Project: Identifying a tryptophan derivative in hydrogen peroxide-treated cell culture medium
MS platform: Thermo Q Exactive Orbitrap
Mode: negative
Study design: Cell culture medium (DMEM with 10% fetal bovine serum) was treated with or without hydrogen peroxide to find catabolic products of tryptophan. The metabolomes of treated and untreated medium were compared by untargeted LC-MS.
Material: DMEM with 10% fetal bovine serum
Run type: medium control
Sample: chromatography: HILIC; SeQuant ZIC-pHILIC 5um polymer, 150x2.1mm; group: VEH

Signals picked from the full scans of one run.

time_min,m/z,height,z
5.12,227.068,4.1e4,-
5.12,168.999,3.2e4,-
5.12,259.095,3.0e4,-
5.12,149.035,2.6e4,-
5.12,193.994,2.4e4,-
5.12,112.059,2.3e4,-
5.12,226.058,2.3e4,-
5.12,205.092,2.2e4,-
5.12,204.052,2.2e4,-
5.12,125.046,2.2e4,-
5.12,256.120,2.1e4,-
5.15,129.045,2.7e4,-
5.15,293.127,2.6e4,-
5.17,201.078,1.9e5,-
5.17,119.060,1.9e5,-
5.17,230.104,1.5e5,-
5.17,158.071,1.5e5,-
5.17,123.067,1.3e5,-
5.17,119.035,1.2e5,-
5.17,107.015,1.1e5,-
5.17,94.040,1.0e5,-
5.17,142.040,1.0e5,-
5.17,107.055,1.0e5,-
5.17,224.094,9.9e4,-
5.17,255.100,9.9e4,-
5.17,147.030,9.7e4,-
5.17,146.046,9.2e4,-
5.17,109.051,9.2e4,-
5.17,92.032,8.9e4,-
5.17,170.046,8.6e4,-
5.17,179.057,8.6e4,-
5.17,205.073,8.3e4,-
5.17,139.062,8.1e4,-
5.17,149.054,7.8e4,-
5.17,197.057,7.1e4,-
5.17,215.068,7.1e4,-
5.17,168.077,6.9e4,-
5.17,197.083,6.7e4,-
5.17,174.041,6.5e4,-
5.17,177.041,6.2e4,-
5.17,264.100,6.2e4,-
5.17,226.073,5.9e4,-
5.17,232.084,5.9e4,-
5.17,240.089,5.6e4,-
5.17,158.035,5.5e4,-
5.17,165.041,5.3e4,-
5.17,99.055,5.2e4,-
5.17,187.098,5.2e4,-
5.17,93.028,4.9e4,-
5.17,267.100,4.9e4,-
5.17,214.092,4.6e4,-
5.17,185.057,4.4e4,-
5.17,245.115,4.4e4,-
5.17,153.077,4.2e4,-
5.17,110.071,4.2e4,-
5.17,217.073,4.1e4,-
5.17,212.057,3.8e4,-
5.17,284.127,3.8e4,-
5.17,162.030,3.8e4,-
5.17,249.089,3.8e4,-
5.17,195.067,3.7e4,-
5.17,217.092,3.6e4,-
5.17,146.048,3.6e4,-
5.17,186.041,3.6e4,-
5.17,279.111,3.4e4,-
5.17,145.059,3.4e4,-
5.17,244.084,3.3e4,-
5.17,244.120,3.1e4,-
5.17,185.070,3.1e4,-
5.17,189.041,3.1e4,-
5.17,186.067,3.1e4,-
5.17,132.031,3.0e4,-
5.17,109.060,3.0e4,-
5.17,141.020,3.0e4,-
5.17,219.100,3.0e4,-
5.17,236.079,2.9e4,-
5.17,132.029,2.9e4,-
5.17,206.104,2.8e4,-
5.17,213.097,2.8e4,-
5.17,156.031,2.8e4,-
5.17,244.095,2.7e4,-
5.17,227.093,2.7e4,-
5.17,247.095,2.7e4,-
5.17,77.013,2.5e4,-
5.17,248.115,2.5e4,-
5.17,103.029,2.5e4,-
5.17,132.083,2.5e4,-
5.17,211.081,2.4e4,-
5.17,258.100,2.4e4,-
5.17,265.121,2.4e4,-
5.17,280.132,2.4e4,-
5.17,208.062,2.3e4,-
5.17,242.116,2.3e4,-
5.17,87.019,2.3e4,-
5.17,108.027,2.3e4,-
5.17,280.095,2.2e4,-
5.17,146.060,2.1e4,-
5.17,182.093,2.1e4,-
5.17,109.023,2.1e4,-
5.17,271.095,2.1e4,-
5.17,136.062,2.1e4,-
5.17,215.076,2.0e4,-
5.17,159.050,1.9e4,-
5.17,145.083,1.9e4,-
5.20,213.078,4.2e4,-
5.20,162.041,3.7e4,-
5.20,119.048,3.5e4,-
5.20,205.109,3.3e4,-
5.20,191.076,3.3e4,-
5.20,122.024,2.8e4,-
5.20,178.098,2.5e4,-
5.20,294.111,2.4e4,-
5.20,162.086,2.4e4,-
5.20,153.041,2.4e4,-
5.20,194.093,2.4e4,-
5.20,163.081,2.3e4,-
5.20,150.077,2.0e4,-
5.27,271.131,2.4e4,-
5.27,248.997,1.9e4,-
5.38,199.076,1.9e4,-
5.41,82.048,2.0e4,-
5.41,239.068,2.0e4,-
5.41,229.144,1.9e4,-
5.45,106.020,1.8e5,-
5.48,154.014,5.8e4,-
5.50,164.034,2.8e4,-
5.52,165.978,3.6e4,-
5.52,166.056,3.4e4,-
5.52,235.170,2.0e4,-
5.54,204.066,7.1e4,-
5.54,167.016,2.6e4,-
5.54,250.000,2.1e4,-
5.57,179.034,3.1e4,-
5.57,165.041,3.1e4,-
5.57,294.111,2.1e4,-
5.57,183.052,2.0e4,-
5.59,77.013,2.1e4,-
5.59,185.065,1.9e4,-
5.59,178.098,1.8e4,-
5.62,206.010,4.7e4,-
5.62,250.995,2.6e4,-
5.62,271.982,2.0e4,-
5.62,127.896,1.9e4,-
5.64,339.983,1.7e5,-
5.64,167.016,3.2e4,-
5.64,135.989,2.2e4,-
5.68,125.046,1.9e4,-
5.73,114.029,2.6e4,-
5.75,103.039,7.5e4,-
5.75,187.108,2.8e4,-
5.75,172.097,2.0e4,-
5.77,128.941,2.5e4,-
5.77,220.936,2.0e4,-
5.79,107.015,7.6e4,-
5.79,119.035,6.6e4,-
5.79,94.963,4.5e4,-
5.79,186.067,2.0e4,-
5.79,247.095,1.8e4,-
5.81,217.119,2.2e4,-
5.84,107.055,7.1e4,-
5.84,242.013,5.3e4,-
5.84,271.131,2.2e4,-
5.84,276.100,1.9e4,-
5.84,156.031,1.9e4,-
5.86,266.089,6.5e4,-
5.86,329.085,3.0e4,-
5.89,284.127,2.1e4,-
5.89,222.063,2.0e4,-
5.91,146.965,2.0e4,-
5.93,132.011,1.4e5,-
5.93,136.019,8.4e4,-
6.01,94.996,4.5e4,-
6.01,244.084,2.5e4,-
6.01,165.018,2.0e4,-
6.01,213.097,1.9e4,-
6.04,126.055,1.8e4,-
6.06,106.020,1.6e5,-
6.06,146.081,2.1e4,-
6.08,259.120,1.7e5,1
6.08,281.099,6.7e4,-
6.08,303.110,5.7e4,-
6.08,94.963,5.4e4,-
6.08,85.999,2.2e4,-
6.10,240.085,5.9e4,-
6.10,392.069,3.6e4,-
6.10,227.997,2.9e4,-
6.10,149.035,2.4e4,-
6.10,83.010,2.3e4,-
6.10,280.095,2.1e4,-
6.12,106.020,2.0e5,-
6.12,322.077,2.0e4,-
6.17,298.093,2.2e4,-
6.17,73.017,1.8e4,-
6.21,284.941,2.3e4,-
6.23,112.970,1.9e4,-
6.25,88.039,3.4e4,-
6.25,141.020,3.3e4,-
6.25,156.031,2.6e4,-
6.25,220.178,1.8e4,-
6.27,106.060,1.9e5,1
